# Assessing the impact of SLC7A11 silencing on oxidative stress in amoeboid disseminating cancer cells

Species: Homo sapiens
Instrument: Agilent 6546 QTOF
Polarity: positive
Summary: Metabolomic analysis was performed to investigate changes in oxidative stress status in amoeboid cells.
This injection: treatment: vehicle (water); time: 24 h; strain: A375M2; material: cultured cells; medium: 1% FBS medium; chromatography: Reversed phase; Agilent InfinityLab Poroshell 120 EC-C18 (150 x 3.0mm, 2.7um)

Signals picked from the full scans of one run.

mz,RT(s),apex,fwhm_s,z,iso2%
442.145,517,6.8e3,5,-,-
142.086,517,5.7e3,5,-,-
302.195,518,1.9e4,5,-,-
428.827,518,1.6e4,26,-,-
397.217,518,1.2e4,5,-,-
827.916,518,1.1e4,7,3,-
121.050,518,5.8e3,38,-,-
335.242,519,1.5e4,5,-,-
414.839,519,1.4e4,26,-,-
306.189,519,1.3e4,4,1,-
422.197,519,9.8e3,4,-,-
282.892,519,7.7e3,24,-,-
402.149,519,6.9e3,4,-,-
146.972,519,6.6e3,11,-,-
372.870,519,6.1e3,57,-,-
302.891,520,1.8e4,26,-,-
345.150,520,1.7e4,7,-,-
438.269,520,1.1e4,5,-,-
868.549,520,9.6e3,8,-,-
117.930,520,9.0e3,24,-,-
109.943,520,8.8e3,27,-,-
434.778,521,1.8e4,7,1,-
181.096,521,1.1e4,32,-,-
258.881,521,8.9e3,26,-,-
136.930,522,6.9e3,26,-,-
526.359,523,2.6e4,17,2,-
102.925,523,2.3e4,26,-,-
144.101,523,1.8e4,6,-,-
286.175,523,1.2e4,6,-,-
298.869,523,1.2e4,25,-,-
351.242,524,9.8e3,14,3,-
727.797,524,9.5e3,7,-,-
230.889,524,8.1e3,26,-,-
848.759,524,8.1e3,9,3,-
193.137,524,6.9e3,5,-,-
727.944,524,6.2e3,8,-,-
1018.512,524,6.0e3,9,-,-
988.108,525,2.3e4,7,1,-
853.083,525,1.1e4,6,-,-
504.346,525,1.0e4,12,2,-
727.652,525,7.5e3,7,-,-
346.221,525,7.3e3,9,-,-
455.017,525,7.3e3,23,-,-
727.937,525,7.1e3,9,-,-
1023.299,525,6.4e3,6,-,-
380.866,525,5.8e3,26,-,-
992.505,525,5.8e3,5,-,-
705.937,526,3.4e4,6,-,-
706.367,526,3.4e4,7,-,-
823.925,526,3.3e4,7,-,-
987.907,526,2.2e4,5,1,-
988.308,526,2.0e4,7,-,-
706.510,526,1.9e4,7,-,-
988.508,526,1.7e4,6,-,-
823.257,526,1.7e4,6,1,-
705.794,526,1.6e4,5,1,-
152.070,526,1.5e4,5,-,-
361.135,526,1.2e4,9,-,-
988.712,526,1.2e4,5,-,-
617.946,526,1.1e4,5,-,-
987.704,526,1.1e4,5,1,-
852.917,526,1.0e4,7,3,-
618.071,526,1.0e4,6,-,-
618.198,526,9.9e3,5,-,-
848.929,526,8.6e3,8,3,-
852.750,526,7.1e3,6,3,-
643.376,526,6.9e3,6,-,-
1023.502,526,6.5e3,7,-,-
711.644,526,5.9e3,4,-,-
1023.706,526,5.8e3,7,-,-
469.006,527,1.5e4,22,-,-
438.196,527,1.4e4,8,-,-
706.652,527,1.2e4,7,-,-
617.821,527,7.4e3,7,2,-
987.715,527,7.2e3,7,-,-
829.917,527,6.9e3,6,-,-
296.915,527,6.2e3,25,-,-
255.096,528,3.9e4,25,1,-
133.075,528,1.7e4,5,-,-
293.043,528,1.6e4,23,-,-
237.083,528,1.6e4,6,-,-
299.060,528,1.5e4,21,1,-
566.843,528,7.7e3,32,-,-
490.986,528,6.7e3,21,-,-
829.908,528,5.9e3,7,-,-
113.070,528,5.5e3,5,-,-
227.174,529,1.7e4,7,-,-
156.065,529,1.1e4,26,-,-
200.937,529,6.1e3,26,-,-
553.332,530,2.0e4,6,1,-
180.929,530,2.0e4,26,-,-
629.398,530,1.6e4,6,1,-
261.143,530,8.1e3,4,-,-
236.899,531,3.5e4,26,-,-
434.778,531,3.2e4,6,2,-
325.185,531,1.6e4,6,1,-
110.059,531,1.1e4,6,-,-
183.112,531,9.4e3,6,-,-
379.232,531,9.3e3,5,-,-
365.176,531,8.9e3,7,-,-
339.153,531,8.0e3,8,-,-
319.135,531,7.7e3,6,-,-
103.955,531,7.2e3,25,-,-
155.117,531,6.2e3,5,-,-
868.549,532,1.5e4,8,1,-
541.345,532,1.3e4,6,1,-
122.070,532,1.2e4,6,-,-
124.075,532,6.5e3,7,-,-
110.008,532,6.3e3,25,-,-
445.634,532,5.8e3,5,3,-
283.174,533,2.9e4,4,-,-
724.087,533,1.9e4,5,-,-
724.231,533,1.9e4,5,-,-
723.801,533,1.5e4,5,-,-
321.128,533,1.0e4,6,-,-
724.514,533,8.9e3,5,-,-
576.366,533,8.8e3,10,2,-
418.876,533,7.2e3,23,-,-
869.929,533,6.4e3,7,-,-
456.790,533,5.7e3,15,-,-
633.578,533,5.7e3,5,-,-
844.434,534,2.6e4,6,3,-
376.892,534,2.5e4,58,-,-
844.265,534,2.5e4,6,3,-
723.944,534,2.4e4,5,-,-
275.159,534,2.1e4,4,-,-
202.106,534,1.4e4,7,-,-
724.373,534,1.2e4,8,-,-
1013.321,534,1.1e4,6,-,-
338.170,534,1.1e4,4,-,-
297.141,534,8.2e3,4,-,-
844.100,534,7.7e3,5,-,-
873.759,534,6.9e3,6,-,-
723.657,534,6.3e3,7,-,-
1013.711,534,5.9e3,8,-,-
229.153,535,1.4e4,5,-,-
1013.516,535,1.1e4,7,-,-
304.886,535,6.7e3,27,-,-
1013.117,536,1.3e4,7,1,-
1012.917,536,8.6e3,7,1,-
1013.725,536,8.1e3,7,-,-
109.013,537,3.4e4,11,-,-
152.055,537,2.6e4,11,-,-
122.044,537,1.6e4,11,-,-
150.039,537,1.4e4,11,-,-
166.017,537,1.3e4,11,-,-
220.944,537,6.1e3,13,-,-
244.037,537,5.9e3,9,-,-
138.022,537,5.8e3,10,-,-
142.064,538,3.5e4,5,-,-
130.064,538,2.9e4,5,-,-
562.090,538,2.9e4,5,1,-
384.137,538,1.8e4,5,-,-
541.212,538,1.5e4,5,1,-
117.069,538,1.2e4,5,-,-
576.078,538,1.0e4,5,-,-
557.189,538,9.6e3,3,-,-
160.075,538,8.8e3,4,-,-
116.049,538,8.3e3,5,-,-
178.056,538,8.2e3,7,-,-
122.027,538,8.2e3,9,-,-
580.981,538,7.0e3,4,-,-
755.122,538,6.8e3,5,-,-
613.898,538,6.7e3,11,-,-
771.100,538,6.5e3,5,-,-
214.015,538,6.5e3,10,-,-
598.044,538,6.2e3,8,-,-
614.021,538,5.8e3,6,-,-
136.006,538,5.6e3,9,-,-
400.112,539,3.0e4,9,-,-
164.001,539,1.9e4,10,-,-
152.037,539,1.1e4,10,-,-
585.900,539,1.1e4,10,-,-
120.011,539,1.1e4,10,-,-
374.914,539,8.8e3,9,-,-
141.039,539,6.1e3,8,-,-
547.953,540,3.5e4,8,1,-
742.973,540,1.7e4,10,1,-
533.964,540,1.2e4,8,-,-
389.176,540,9.6e3,8,-,-
179.050,540,7.6e3,6,-,-
761.862,540,7.1e3,8,-,-
196.036,541,3.1e4,9,1,-
529.063,541,2.8e4,9,1,-
428.152,541,1.8e4,5,1,-
128.059,541,1.7e4,10,-,-
276.020,541,1.7e4,10,2,-
360.165,541,1.7e4,5,1,27
338.002,541,1.5e4,9,1,-
100.027,541,1.1e4,11,-,-
450.134,541,9.2e3,5,-,-
124.998,541,9.2e3,9,-,-
375.982,541,8.7e3,11,-,-
747.875,541,6.2e3,10,-,-
200.020,541,5.7e3,9,-,-
284.009,542,3.0e4,10,2,-
135.970,542,2.6e4,11,-,-
140.070,542,2.6e4,10,-,-
383.128,542,1.9e4,10,-,-
571.911,542,1.7e4,11,1,-
198.060,542,1.6e4,9,-,-
569.933,542,1.6e4,11,1,18
169.065,542,1.6e4,9,2,-
212.076,542,1.6e4,9,-,-
396.896,542,1.5e4,13,-,-
258.004,542,1.4e4,10,-,-
387.962,542,1.3e4,9,-,-
551.045,542,1.2e4,10,-,-
115.027,542,1.2e4,13,-,-
591.916,542,1.1e4,11,-,-
124.060,542,1.1e4,10,-,-
726.995,542,1.1e4,8,1,91
399.989,542,9.7e3,9,-,-
378.008,542,9.5e3,9,-,-
404.007,542,9.4e3,11,-,-
713.007,542,5.8e3,8,-,-
513.086,542,5.6e3,9,-,-
377.995,543,2.4e4,11,1,-
242.916,543,2.2e4,7,-,-
164.089,543,1.6e4,13,-,-
398.873,543,1.6e4,67,-,-
453.989,543,1.5e4,11,-,-
461.959,543,1.3e4,6,-,-
475.971,543,1.2e4,6,-,-
597.038,543,1.0e4,5,-,-
425.988,543,1.0e4,6,-,-
310.019,543,9.9e3,9,-,-
613.015,543,9.9e3,7,-,-
459.964,543,8.8e3,11,-,-
379.985,543,7.3e3,11,-,-
607.881,543,6.8e3,9,-,-
261.143,543,6.0e3,5,-,-
865.608,543,5.6e3,10,-,-
455.941,544,7.3e3,12,-,-
1038.330,544,6.9e3,4,-,-
216.122,544,6.7e3,5,-,-
1038.128,544,6.5e3,6,-,-
409.942,544,5.6e3,11,-,-
252.863,545,8.4e3,23,-,-
865.274,545,7.7e3,7,-,-
865.430,546,7.6e3,10,-,-
474.170,547,8.7e3,14,-,-
443.054,548,2.0e4,5,1,-
479.023,548,1.4e4,6,-,-
438.152,548,1.2e4,5,-,-
231.119,548,9.7e3,5,-,-
633.005,548,8.8e3,5,-,-
495.149,548,8.7e3,14,1,-
308.193,548,8.2e3,5,-,-
629.397,548,7.8e3,4,-,-
199.143,548,6.4e3,4,-,-
349.067,548,6.3e3,5,-,-
485.040,548,6.2e3,5,-,-
158.096,548,6.1e3,5,-,-
619.016,548,5.8e3,5,-,-
741.951,548,5.6e3,5,-,-
457.043,549,3.4e4,5,1,-
169.133,549,3.1e4,5,-,-
215.138,549,2.9e4,5,1,-
155.117,549,2.6e4,6,-,-
143.081,549,2.5e4,5,-,-
281.080,549,2.1e4,5,-,-
357.071,549,1.7e4,9,1,-
124.075,549,1.3e4,5,-,-
141.065,549,1.2e4,5,-,-
144.101,549,1.2e4,5,-,-
521.305,549,9.3e3,6,1,-
465.036,549,8.3e3,5,-,-
409.202,549,8.1e3,8,1,-
441.064,549,7.8e3,5,-,-
311.107,549,7.3e3,6,-,-
654.986,549,7.3e3,5,-,-
501.006,549,6.7e3,6,-,-
155.080,549,6.7e3,10,-,-
494.991,549,6.5e3,5,-,-
170.139,549,6.2e3,5,-,-
179.117,549,5.7e3,5,-,-
676.965,549,5.5e3,5,-,-
882.564,550,3.3e4,6,1,17
171.112,550,9.1e3,5,-,-
610.389,550,9.0e3,5,-,-
685.388,550,5.7e3,4,-,-
365.155,551,3.0e4,5,1,-
344.226,551,2.4e4,5,1,-
441.786,551,1.8e4,5,-,-
140.949,551,1.0e4,23,-,-
372.257,551,7.8e3,4,-,-
133.085,551,6.2e3,4,-,-
510.249,551,6.0e3,4,-,-
473.168,552,3.6e4,14,-,-
223.141,552,1.3e4,6,-,-
185.091,552,7.5e3,5,-,-
552.854,552,7.3e3,24,-,-
599.387,553,3.7e4,6,1,10
246.933,553,3.7e4,22,-,-
289.685,553,1.4e4,5,2,-
298.869,553,1.3e4,21,-,-
600.344,553,1.1e4,5,1,-
183.112,553,7.3e3,6,-,-
510.825,553,6.0e3,18,-,-
379.231,553,6.0e3,7,-,-
218.939,554,3.8e4,23,-,-
414.839,554,1.1e4,25,-,-
254.185,554,1.0e4,6,-,-
196.916,554,9.6e3,16,-,-
453.317,554,9.4e3,5,-,-
128.070,554,6.5e3,7,-,-
264.898,554,6.4e3,24,-,-
456.791,554,5.8e3,8,2,-
394.852,554,5.8e3,50,-,-
390.880,555,3.5e4,23,-,-
102.925,555,2.2e4,23,-,-
116.941,555,1.9e4,24,-,-
278.905,555,1.5e4,23,-,-
282.891,555,7.6e3,20,-,-
136.930,555,6.2e3,23,-,-
230.889,555,6.1e3,22,-,-
213.101,556,2.1e4,8,-,-
180.929,556,1.7e4,23,-,-
374.903,556,1.3e4,22,-,-
239.966,556,1.0e4,23,1,-
590.802,556,6.4e3,22,-,-
130.085,556,6.2e3,5,-,-
326.867,556,5.9e3,14,-,-
218.909,556,5.5e3,21,-,-
190.106,557,2.0e4,6,-,-
169.096,557,1.2e4,5,-,-
218.888,557,9.9e3,27,-,-
274.059,557,9.6e3,6,-,-
401.187,557,9.5e3,4,-,-
227.174,557,8.5e3,12,-,-
100.111,557,8.2e3,6,-,-
228.061,557,7.9e3,5,-,-
258.881,557,7.6e3,25,-,-
304.886,557,7.6e3,18,-,-
102.942,557,6.1e3,22,-,-
200.928,558,1.6e4,23,-,-
117.930,558,9.4e3,19,-,-
456.825,558,8.3e3,54,-,-
450.809,558,7.2e3,16,-,-
396.884,558,5.6e3,10,-,-
433.202,559,3.6e4,9,1,7
441.786,559,3.3e4,7,2,-
363.161,559,1.8e4,6,1,-
110.008,559,6.3e3,21,-,-
210.072,560,2.8e4,5,-,-
583.374,560,1.9e4,9,2,-
103.955,560,9.7e3,20,-,-
126.936,560,6.6e3,21,-,-
302.891,561,1.5e4,23,-,-
228.923,561,8.6e3,23,-,-
419.773,562,2.5e4,5,2,-
198.940,562,2.1e4,22,-,-
102.091,562,1.6e4,7,-,-
123.116,562,6.7e3,17,-,-
453.227,562,6.5e3,9,-,-
296.916,562,5.9e3,22,-,-
590.210,563,2.1e4,7,1,14
838.538,563,1.8e4,6,1,-
124.075,563,6.9e3,5,-,-
375.101,563,6.7e3,4,-,-
1165.738,563,6.5e3,20,1,30
521.306,563,6.1e3,6,-,-
134.059,564,3.0e4,5,-,-
351.091,564,2.8e4,5,-,-
119.048,564,2.8e4,5,1,-
521.037,564,2.7e4,5,1,-
193.094,564,2.3e4,5,-,-
120.044,564,1.5e4,5,-,-
147.043,564,1.4e4,6,-,-
578.363,564,1.4e4,4,-,-
300.197,564,1.3e4,4,-,-
105.044,564,1.1e4,5,-,-
543.018,564,1.1e4,5,1,-
345.075,564,1.1e4,5,-,-
103.054,564,1.0e4,5,-,-
696.998,564,9.8e3,5,-,-
146.059,564,8.9e3,5,-,-
612.191,564,8.6e3,13,-,-
374.912,564,8.4e3,14,-,-
109.943,564,8.4e3,21,-,-
279.132,564,8.2e3,5,-,-
391.080,564,7.7e3,4,-,-
106.065,564,7.7e3,5,-,-
558.985,564,7.1e3,4,-,-
216.122,564,7.1e3,5,-,-
718.979,564,6.8e3,4,-,-
561.360,564,6.5e3,8,2,-
204.039,564,6.3e3,4,-,-
118.064,564,6.0e3,6,-,-
105.953,564,6.0e3,18,-,-
527.053,564,5.7e3,4,-,-
549.034,564,5.7e3,4,-,-
243.169,565,3.6e4,4,-,-
120.080,565,3.4e4,5,-,-
507.050,565,1.3e4,5,-,-
202.106,565,1.2e4,5,-,-
195.112,565,1.2e4,9,-,-
416.283,565,1.1e4,4,-,-
121.064,565,9.7e3,4,-,-
